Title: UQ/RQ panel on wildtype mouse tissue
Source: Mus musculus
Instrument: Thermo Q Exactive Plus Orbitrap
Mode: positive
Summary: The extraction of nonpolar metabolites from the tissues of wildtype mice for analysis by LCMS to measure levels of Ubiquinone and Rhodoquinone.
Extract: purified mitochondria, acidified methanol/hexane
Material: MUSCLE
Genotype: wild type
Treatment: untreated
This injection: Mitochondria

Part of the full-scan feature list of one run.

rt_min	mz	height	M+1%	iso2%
9.11	777.591	1.4e4	-	-
9.11	817.472	1.4e4	-	-
9.11	881.642	1.3e4	-	-
9.11	649.438	1.6e4	-	-
9.11	811.564	1.5e4	-	-
9.11	934.891	1.5e4	-	-
9.11	619.435	1.4e4	-	-
9.11	925.755	1.2e4	-	-
9.11	645.507	2.0e4	-	-
9.12	748.553	2.1e4	-	-
9.12	912.706	1.5e4	-	-
9.12	817.449	1.8e4	-	-
9.12	870.723	1.5e4	-	-
9.13	788.603	1.8e4	-	-
9.13	629.499	1.6e4	-	-
9.13	648.466	1.2e4	-	-
9.13	601.466	1.9e4	-	-
9.13	689.534	1.4e4	-	-
9.14	915.693	1.3e4	-	-
9.14	762.560	1.6e4	-	-
9.14	880.608	1.4e4	-	-
9.15	790.584	1.5e4	-	-
9.15	744.589	1.2e4	-	-
9.15	635.460	3.1e4	-	-
9.15	938.728	1.3e4	-	-
9.15	935.711	2.3e4	-	-
9.15	601.471	1.4e4	-	-
9.16	610.617	4.9e4	-	-
9.16	793.598	1.5e4	-	-
9.16	943.716	1.4e4	82	-
9.16	777.590	1.2e4	-	-
9.16	727.460	1.8e4	-	-
9.16	689.528	1.5e4	-	-
9.17	796.526	1.8e4	-	-
9.17	719.545	1.2e4	-	-
9.17	925.756	1.7e4	-	-
9.17	656.525	1.4e4	-	-
9.18	791.555	1.5e4	-	-
9.18	809.570	1.4e4	-	-
9.18	924.755	1.9e4	-	-
